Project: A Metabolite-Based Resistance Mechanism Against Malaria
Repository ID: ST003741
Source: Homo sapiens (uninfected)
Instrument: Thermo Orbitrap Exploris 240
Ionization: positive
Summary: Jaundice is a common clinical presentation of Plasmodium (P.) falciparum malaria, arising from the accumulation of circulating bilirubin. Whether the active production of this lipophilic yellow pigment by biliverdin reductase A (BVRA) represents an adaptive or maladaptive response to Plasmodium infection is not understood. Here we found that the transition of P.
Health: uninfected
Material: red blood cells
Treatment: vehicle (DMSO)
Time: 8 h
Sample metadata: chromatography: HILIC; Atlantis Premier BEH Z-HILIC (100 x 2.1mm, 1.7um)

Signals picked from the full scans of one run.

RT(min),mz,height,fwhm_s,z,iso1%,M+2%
14.85,796.420,1.4e5,21,-,-,-
14.85,841.999,1.3e5,18,-,-,-
14.85,842.111,1.1e5,8,-,-,-
14.85,887.291,8.4e4,27,-,-,-
14.85,888.879,8.0e4,17,-,-,-
14.85,838.610,7.3e4,8,-,-,-
14.85,896.230,6.9e4,6,-,-,-
14.85,804.210,5.9e4,9,-,-,-
14.86,846.941,1.3e5,4,-,-,-
14.86,838.052,1.0e5,11,-,-,-
14.86,898.819,1.0e5,13,-,-,-
14.86,846.054,8.3e4,15,-,-,-
14.86,845.607,8.1e4,18,-,-,-
14.86,795.051,7.3e4,11,-,-,-
14.86,844.998,6.1e4,16,-,-,-
14.86,173.078,5.9e4,81,-,-,-
14.88,797.737,1.3e5,12,-,-,-
14.88,844.942,1.1e5,18,-,-,-
14.88,368.219,6.4e4,17,-,-,-
14.89,893.586,1.6e5,4,-,-,-
14.89,843.000,1.2e5,5,-,-,-
14.89,794.998,8.1e4,8,-,-,-
14.89,849.940,7.7e4,13,3,154,-
14.89,850.387,7.0e4,6,-,-,-
14.89,794.158,6.9e4,8,-,-,-
14.89,857.067,6.5e4,12,-,-,-
14.89,838.719,6.1e4,18,-,-,-
14.91,846.608,1.6e5,5,-,-,-
14.91,212.043,1.4e5,37,-,-,-
14.91,892.762,1.2e5,18,1,67,-
14.91,800.050,1.0e5,16,-,-,-
14.91,760.247,8.5e4,9,-,-,-
14.91,888.997,7.9e4,15,-,-,-
14.91,800.525,7.6e4,10,-,-,-
14.91,714.725,6.1e4,8,-,-,-
14.91,895.347,5.9e4,6,-,-,-
14.93,839.052,1.5e5,15,-,-,-
14.93,893.646,1.1e5,9,-,-,-
14.94,889.703,1.8e5,7,-,-,-
14.94,894.407,1.1e5,23,-,-,-
14.94,890.117,8.2e4,9,-,-,-
14.94,885.911,8.1e4,4,-,-,-
14.94,723.573,7.6e4,6,-,-,-
14.94,802.047,6.9e4,7,-,-,-
14.94,848.994,6.7e4,7,-,-,-
14.96,841.888,1.7e5,10,-,-,-
14.96,838.220,1.3e5,5,-,-,-
14.96,891.822,1.2e5,38,-,-,-
14.96,794.577,1.2e5,6,-,-,-
14.96,850.502,1.2e5,6,-,-,-
14.96,844.887,8.9e4,7,-,-,-
14.96,839.665,8.8e4,19,-,-,-
14.96,885.464,8.7e4,10,1,77,-
14.96,889.586,8.3e4,18,-,-,-
14.96,797.843,6.8e4,6,-,-,-
14.97,757.651,1.2e5,6,-,-,-
14.97,800.156,1.1e5,17,-,-,-
14.97,758.601,1.1e5,7,-,-,-
14.97,794.102,1.1e5,24,-,-,-
14.97,888.232,1.1e5,10,-,-,-
14.97,896.702,9.9e4,17,-,-,-
14.97,799.685,9.9e4,9,-,-,-
14.97,839.829,9.4e4,10,1,78,-
14.97,758.451,8.4e4,7,-,-,-
14.97,805.529,7.6e4,9,-,-,-
14.97,882.298,6.2e4,7,-,-,-
14.97,803.259,5.7e4,6,-,-,-
14.99,846.830,1.7e5,7,-,-,-
14.99,842.944,1.6e5,12,-,-,-
14.99,892.233,1.5e5,5,-,-,-
14.99,885.853,7.4e4,6,-,-,-
14.99,849.826,7.1e4,7,-,-,-
14.99,794.366,6.6e4,9,-,-,-
14.99,754.998,6.5e4,16,-,-,-
14.99,759.800,5.4e4,6,-,-,-
15.00,799.527,2.3e5,15,-,-,-
15.00,891.880,1.5e5,13,-,-,-
15.00,723.192,1.1e5,28,-,-,-
15.00,844.165,1.1e5,10,-,-,-
15.00,896.879,8.8e4,7,-,-,-
15.00,805.634,8.4e4,7,-,-,-
15.02,846.663,1.4e5,11,-,-,-
15.02,797.895,1.4e5,38,-,-,-
15.02,841.943,1.2e5,27,-,-,-
15.02,844.775,1.0e5,11,-,-,-
15.02,797.632,1.0e5,27,-,-,-
15.02,794.630,9.5e4,5,-,-,-
15.02,896.347,9.0e4,11,-,-,-
15.02,892.587,8.0e4,8,-,-,-
15.02,891.410,8.0e4,18,-,-,-
15.02,80.049,5.6e4,14,-,-,-
15.03,757.000,1.3e5,12,-,-,-
15.03,798.000,1.2e5,18,-,-,-
15.03,840.219,1.1e5,9,3,244,-
15.03,843.055,9.0e4,11,-,-,-
15.03,758.701,8.3e4,6,-,-,-
15.03,758.751,7.9e4,9,-,-,-
15.03,847.996,5.9e4,5,-,-,-
15.05,838.162,1.3e5,15,2,93,-
15.05,885.686,1.2e5,9,-,-,-
15.05,842.109,9.7e4,5,-,-,-
15.05,795.894,8.6e4,7,-,-,-
15.05,892.642,8.0e4,9,-,-,-
15.06,890.057,1.7e5,4,-,-,-
15.06,760.348,1.5e5,9,-,-,-
15.06,892.410,1.5e5,7,-,-,-
15.06,844.218,1.1e5,16,-,-,-
15.06,894.290,1.1e5,19,-,-,-
15.06,885.576,1.1e5,23,-,-,-
15.06,888.350,1.0e5,11,-,-,-
15.06,887.348,1.0e5,10,-,-,-
15.06,805.581,8.1e4,8,-,-,-
15.06,800.472,8.0e4,30,-,-,-
15.08,194.117,3.2e5,4,-,-,-
15.08,844.830,1.7e5,8,-,-,-
15.08,797.685,1.6e5,8,-,-,-
15.08,893.706,1.0e5,7,-,-,-
15.08,758.650,1.0e5,13,-,-,-
15.08,800.315,7.3e4,6,-,-,-
15.08,849.110,6.8e4,13,-,-,-
15.08,885.406,6.3e4,6,-,-,-
15.08,143.997,5.8e4,81,-,-,-
15.09,758.550,1.3e5,7,-,-,-
15.09,800.209,1.2e5,10,-,-,-
15.09,760.199,1.2e5,6,-,-,-
15.09,888.115,1.2e5,26,-,-,-
15.09,842.055,8.6e4,17,-,-,-
15.09,845.940,7.9e4,9,-,-,-
15.11,798.262,1.5e5,15,-,-,-
15.11,839.163,1.2e5,3,-,-,-
15.11,721.097,1.1e5,10,-,-,-
15.11,896.291,1.1e5,9,-,-,-
15.11,800.366,9.8e4,6,-,-,-
15.11,846.164,9.1e4,26,-,-,-
15.11,887.409,8.0e4,12,-,-,-
15.11,714.809,6.8e4,10,-,-,-
15.13,802.207,1.1e5,10,-,-,-
15.13,843.220,7.8e4,25,-,-,-
15.14,194.117,2.7e5,11,-,-,-
15.14,840.611,2.3e5,5,-,-,-
15.14,799.998,2.0e5,12,-,-,-
15.14,846.775,1.8e5,14,-,-,-
15.14,839.554,1.4e5,16,-,-,-
15.14,889.646,1.3e5,22,-,-,-
15.14,799.685,1.2e5,17,-,-,-
15.14,723.096,1.1e5,10,3,105,-
15.14,802.102,1.0e5,8,-,-,-
15.14,845.054,7.7e4,7,-,-,-
15.14,896.938,7.4e4,8,-,-,-
15.16,798.526,1.4e5,21,-,-,-
15.16,799.944,1.3e5,14,-,-,-
15.16,894.583,7.3e4,8,-,-,-
15.16,887.292,6.3e4,12,-,-,-
15.17,167.013,4.1e5,345,-,-,-
15.17,838.831,1.6e5,11,-,-,-
15.17,798.105,1.6e5,6,-,-,-
15.17,802.314,1.5e5,6,-,-,-
15.17,793.944,1.3e5,6,-,-,-
15.17,799.788,1.2e5,7,-,-,-
15.17,796.052,1.1e5,16,-,-,-
15.17,798.631,1.1e5,27,-,-,-
15.17,794.736,9.6e4,17,-,-,-
15.17,795.578,7.1e4,8,-,-,-
15.19,893.937,2.1e5,5,-,-,-
15.19,802.366,1.5e5,10,-,-,-
15.19,891.351,1.2e5,14,-,-,-
15.19,723.526,1.2e5,8,-,-,-
15.19,756.450,1.2e5,6,-,-,-
15.19,888.058,1.1e5,6,1,62,-
15.19,882.465,1.0e5,6,-,-,-
15.19,845.661,8.8e4,6,-,-,-
15.19,848.940,8.4e4,6,-,-,-
15.19,848.994,6.8e4,6,-,-,-
15.19,805.527,6.1e4,9,-,-,-
15.20,840.776,1.4e5,14,-,-,-
15.20,846.719,1.4e5,9,-,-,-
15.20,798.158,1.3e5,20,-,-,-
15.20,798.579,1.1e5,20,-,-,-
15.20,843.000,1.1e5,17,-,-,-
15.20,759.998,8.9e4,12,-,-,-
15.22,838.108,1.8e5,9,-,-,-
15.22,839.221,1.3e5,6,-,-,-
15.22,798.788,7.3e4,7,-,-,-
15.22,762.147,7.1e4,6,-,-,-
15.22,889.352,7.1e4,14,-,-,-
15.22,162.076,5.9e4,29,-,-,-
15.23,844.220,1.8e5,12,-,-,-
15.23,846.886,1.6e5,13,-,-,-
15.23,891.645,1.6e5,6,-,-,-
15.23,795.367,1.3e5,14,-,-,-
15.23,839.054,1.1e5,11,-,-,-
15.23,838.276,1.1e5,9,-,-,-
15.23,794.050,1.0e5,29,-,-,-
15.23,802.419,1.0e5,17,-,-,-
15.23,898.287,7.5e4,10,-,-,-
15.23,798.842,7.2e4,11,-,-,-
15.23,886.466,6.5e4,5,-,-,-
15.25,842.166,1.9e5,13,1,55,-
15.25,891.527,1.3e5,31,-,-,-
15.25,857.969,9.2e4,6,-,-,-
15.25,721.575,9.1e4,7,-,-,-
15.26,885.743,1.6e5,13,-,-,-
15.26,887.998,1.3e5,31,-,-,-
15.26,845.830,1.2e5,26,-,-,-
15.26,840.165,1.1e5,18,-,-,-
15.26,844.776,1.1e5,6,1,86,-
15.26,251.185,9.0e4,352,-,-,-
15.26,888.645,8.9e4,8,-,-,-
15.26,795.842,8.7e4,5,-,-,-
15.26,892.703,6.9e4,10,-,-,-
15.28,796.527,1.1e5,11,-,-,-
15.28,847.052,1.0e5,32,-,-,-
15.28,567.061,8.2e4,6,-,-,-
15.28,847.163,6.6e4,12,-,-,-
15.29,405.009,4.7e5,8,-,-,-
15.29,589.043,2.6e5,8,-,-,-
15.29,422.035,2.2e5,8,-,-,-
15.29,894.468,1.4e5,19,-,-,-
15.29,886.524,1.1e5,16,1,83,68
15.29,838.221,8.9e4,11,-,-,-
15.29,801.208,8.5e4,6,1,82,-
15.29,143.996,6.2e4,7,-,-,-
15.31,896.819,1.5e5,15,-,-,-
15.31,857.068,1.4e5,24,-,-,-
15.31,850.280,1.4e5,19,-,-,-
15.31,760.098,1.3e5,11,-,-,-
15.31,840.053,9.2e4,8,-,-,-
15.31,611.025,9.1e4,6,-,-,-
15.33,794.841,1.9e5,13,-,-,-
15.33,850.335,1.9e5,5,-,-,-
15.33,723.383,1.7e5,17,-,-,-
15.33,891.763,1.5e5,20,-,-,-
15.33,892.469,1.4e5,17,-,-,-
15.33,805.362,1.1e5,8,-,-,-
15.33,800.578,1.1e5,25,-,-,-
15.33,850.113,7.4e4,17,-,-,-
15.33,800.526,5.7e4,5,-,-,-
15.34,891.587,1.5e5,13,-,-,-
15.34,723.288,1.3e5,5,-,-,-
15.34,887.940,8.5e4,10,-,-,-
15.34,894.407,8.4e4,6,-,-,-
15.34,836.440,8.3e4,10,-,-,-
15.36,889.939,1.5e5,18,-,-,-
15.36,888.174,1.4e5,8,-,-,-
15.36,887.232,1.2e5,22,-,-,-
15.36,805.635,1.0e5,19,-,-,-
15.36,838.553,8.9e4,6,-,-,-
15.36,368.219,6.7e4,25,-,-,-
15.37,841.833,2.3e5,6,-,-,-
15.37,838.608,1.8e5,6,-,-,-
15.37,837.886,1.0e5,15,-,-,-
15.37,846.442,1.0e5,7,-,-,-
15.37,795.525,1.0e5,8,-,-,-
15.37,794.156,9.6e4,7,-,-,-
15.37,795.419,8.5e4,6,-,-,-
15.39,721.287,3.2e5,7,-,-,-
15.39,840.220,2.3e5,4,-,-,-
15.39,798.946,2.2e5,11,-,-,-
15.39,721.526,1.9e5,14,-,-,-
15.39,798.210,1.6e5,14,-,-,-
15.39,805.739,1.5e5,6,-,-,-
15.39,839.280,1.4e5,13,-,-,-
15.39,798.685,1.4e5,6,-,-,-
15.39,890.116,1.0e5,14,-,-,-
15.39,800.420,1.0e5,8,-,-,-
15.39,798.841,6.9e4,11,-,-,-
15.40,793.998,2.1e5,5,-,-,-
15.40,756.399,1.7e5,3,-,-,-
15.40,805.793,1.6e5,9,-,-,-
15.40,840.165,1.2e5,6,-,-,-
15.40,758.500,1.1e5,6,-,-,-
15.40,845.662,1.1e5,7,-,-,-
15.40,838.329,1.0e5,12,-,-,-
15.40,758.551,9.3e4,11,2,89,-
15.40,795.315,8.6e4,26,-,-,-
15.40,894.526,7.2e4,7,-,-,-
15.42,794.736,1.9e5,6,-,-,-
15.42,846.997,1.5e5,26,-,-,-
15.42,844.774,1.3e5,4,-,-,-
15.42,891.704,1.3e5,29,-,-,-
15.42,839.164,1.2e5,8,-,-,-
15.42,210.110,1.1e5,53,-,-,-
15.42,845.827,9.2e4,13,-,-,-
15.42,885.350,8.0e4,9,3,102,-
15.42,250.177,6.1e4,68,-,-,-
15.43,890.352,2.0e5,9,-,-,-
15.43,893.996,2.0e5,24,-,-,-
15.43,798.579,1.8e5,6,-,-,-
15.43,723.145,1.4e5,14,-,-,-
15.43,795.155,1.2e5,7,-,-,-
15.43,793.262,1.1e5,8,-,-,-
15.43,885.521,1.1e5,20,-,-,-
15.43,839.775,8.3e4,6,-,-,-
15.43,759.850,7.0e4,6,-,-,-
15.45,890.057,2.1e5,14,-,-,-
15.45,798.420,1.8e5,7,-,-,-
15.45,889.176,1.2e5,6,-,-,-
15.45,896.289,1.0e5,18,-,-,-
15.45,837.221,9.1e4,6,-,-,-
15.45,795.944,8.5e4,6,-,-,-
15.45,882.578,8.1e4,6,-,-,-
15.46,721.335,2.3e5,15,-,-,-
15.46,843.110,1.5e5,18,-,-,-
15.46,800.314,1.1e5,22,-,-,-
15.48,800.049,2.6e5,6,-,-,-
15.48,794.683,1.8e5,16,-,-,-
15.48,839.442,1.6e5,8,-,-,-
15.48,889.646,1.5e5,13,-,-,-
15.48,846.054,1.4e5,10,-,-,-
15.48,837.832,1.4e5,10,-,-,-
15.48,758.752,1.4e5,7,-,-,-
15.48,758.701,1.1e5,8,-,-,-
15.48,805.582,1.1e5,10,-,-,-
15.48,857.869,8.6e4,45,-,-,-
15.48,886.523,8.4e4,11,-,-,-
15.48,352.245,7.6e4,57,-,-,-
15.49,758.801,1.6e5,14,-,-,-
15.49,844.884,1.4e5,14,-,-,-
15.49,843.166,1.3e5,7,-,-,-
15.49,888.350,1.2e5,10,-,-,-
15.49,800.367,1.1e5,21,-,-,-
15.49,758.100,9.8e4,7,-,-,-
15.51,796.315,2.7e5,6,-,-,-
15.51,796.052,2.4e5,6,-,-,-
15.51,759.652,2.3e5,13,-,-,-
15.51,757.001,1.4e5,25,-,-,-
15.51,837.941,1.4e5,9,-,-,-
15.51,802.260,1.3e5,18,-,-,-
15.51,894.468,1.2e5,5,-,-,-
15.51,885.464,1.2e5,15,1,73,-
15.51,840.110,1.1e5,20,-,-,-
15.51,888.879,9.0e4,7,-,-,-
15.51,896.054,7.2e4,6,-,-,-
15.53,838.887,2.1e5,11,2,83,-
15.53,757.651,2.0e5,16,2,60,-
15.53,759.752,1.6e5,6,-,-,-
15.53,896.525,1.5e5,11,-,-,-
15.53,793.946,1.4e5,17,-,-,-
15.53,857.969,1.3e5,15,-,-,-
15.53,887.882,8.1e4,6,-,-,-
15.53,845.940,7.7e4,9,-,-,-
15.54,721.096,1.9e5,8,-,-,-
15.54,794.631,1.9e5,13,-,-,-
15.54,850.225,1.7e5,7,-,-,-
15.54,892.175,1.6e5,19,-,-,-
15.54,97.076,6.0e4,6,-,-,-
15.56,721.478,1.6e5,29,-,-,-
15.56,760.099,1.4e5,9,-,-,-
15.56,794.471,9.8e4,6,-,-,-
15.56,858.338,8.8e4,7,-,-,-
15.57,893.762,1.6e5,15,-,-,-
15.57,893.646,1.5e5,7,-,-,-
15.57,798.632,1.5e5,13,-,-,-
15.57,845.053,1.2e5,7,-,-,-
15.57,850.503,1.1e5,7,-,-,-
15.57,128.070,1.0e5,360,-,-,-
15.57,886.645,9.1e4,5,-,-,-
15.57,157.133,7.1e4,8,-,-,-
15.59,892.820,2.1e5,29,-,-,-
15.59,892.233,1.9e5,20,-,-,-
15.59,846.550,1.5e5,7,-,-,-
15.59,839.719,1.3e5,17,-,-,-
15.59,795.052,1.2e5,10,-,-,-
15.60,723.144,2.2e5,9,3,71,-
15.60,891.411,1.9e5,16,-,-,-
15.60,840.834,1.5e5,12,-,-,-
15.60,688.502,1.5e5,10,-,-,-
15.60,844.217,1.5e5,16,-,-,-
15.60,844.164,1.4e5,24,-,-,-
15.60,846.606,1.4e5,14,-,-,-
15.60,794.106,1.3e5,11,-,-,-
15.60,802.048,1.3e5,6,-,-,-
15.60,836.441,1.2e5,6,-,-,-
15.60,798.737,1.1e5,6,-,-,-
15.60,838.386,8.4e4,8,-,-,-
15.60,758.201,8.1e4,6,-,-,-
15.60,116.107,6.4e4,12,-,-,-
15.62,759.551,4.4e5,5,-,-,-
15.62,799.053,3.0e5,5,-,-,-
15.62,888.232,1.8e5,13,-,-,-
15.62,798.894,1.8e5,21,-,-,-
15.62,894.172,1.7e5,7,-,-,-
15.62,840.776,1.6e5,19,-,-,-
15.62,842.055,1.5e5,10,-,-,-
15.62,798.946,1.5e5,13,-,-,-
15.62,758.651,1.1e5,24,-,-,-
15.62,850.559,1.0e5,10,-,-,-
15.62,755.099,1.0e5,6,-,-,-
15.62,70.065,6.2e4,4,-,-,-
15.63,756.350,1.7e5,8,-,-,-
15.63,794.683,1.6e5,17,-,-,-
15.63,798.578,1.5e5,11,-,-,-
15.63,891.822,1.4e5,13,-,-,-
15.63,887.525,1.3e5,11,-,-,-
15.63,888.996,1.2e5,15,-,-,-
15.63,887.289,1.1e5,11,-,-,-
15.63,848.722,1.1e5,10,-,-,-
15.63,845.272,6.1e4,7,3,182,-
15.65,799.580,3.8e5,12,-,-,-
15.65,895.347,1.9e5,8,-,-,-
